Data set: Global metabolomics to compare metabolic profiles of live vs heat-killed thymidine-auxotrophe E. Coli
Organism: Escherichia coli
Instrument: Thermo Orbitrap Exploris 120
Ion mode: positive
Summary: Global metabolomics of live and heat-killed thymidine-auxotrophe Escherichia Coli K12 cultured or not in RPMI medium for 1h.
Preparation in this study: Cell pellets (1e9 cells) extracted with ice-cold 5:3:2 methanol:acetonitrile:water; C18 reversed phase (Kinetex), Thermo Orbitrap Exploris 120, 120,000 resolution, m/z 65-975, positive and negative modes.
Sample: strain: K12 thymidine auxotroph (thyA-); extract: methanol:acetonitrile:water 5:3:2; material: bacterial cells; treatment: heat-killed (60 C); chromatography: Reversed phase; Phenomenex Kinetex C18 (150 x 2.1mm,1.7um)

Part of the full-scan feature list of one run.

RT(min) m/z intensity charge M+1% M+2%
1.30 171.993 2.1e5 - - -
1.30 111.020 7.2e5 - - -
1.30 102.034 4.4e5 - - -
1.30 158.003 2.7e5 - - -
1.30 87.081 9.1e4 - - -
1.31 99.531 2.7e5 - - -
1.31 83.536 7.5e4 - - -
1.31 83.038 5.8e4 - - -
1.32 82.537 6.4e5 - - -
1.32 100.510 4.8e5 - - -
1.32 70.013 2.7e5 - - -
1.32 130.967 1.3e5 - - -
1.32 166.086 3.5e5 - - -
1.32 184.986 2.0e5 - - -
1.32 139.963 4.4e4 - - -
1.33 182.985 7.2e5 - - -
1.33 176.972 3.4e5 - - -
1.33 154.990 3.2e5 - - -
1.33 114.074 1.2e5 - - -
1.33 120.081 3.6e4 - - -
1.33 202.078 8.6e5 - - -
1.33 90.507 2.0e5 - - -
1.34 87.004 2.6e5 - - -
1.34 167.090 3.5e4 - - -
1.35 159.969 3.4e5 1 4 -
1.36 154.990 3.0e5 - - -
1.36 99.531 2.7e5 - - -
1.36 236.939 4.6e4 - - -
1.36 158.003 2.7e5 - - -
1.37 181.996 6.0e4 - - -
1.37 88.023 8.6e4 - - -
1.37 404.236 7.5e4 - - -
1.38 112.520 3.6e4 - - -
1.38 99.531 2.6e5 - - -
1.38 184.986 1.8e5 - - -
1.38 219.047 6.9e4 - - -
1.39 71.029 4.0e4 - - -
1.39 99.512 9.5e5 - - -
1.39 92.522 4.8e4 - - -
1.39 224.076 4.9e4 - - -
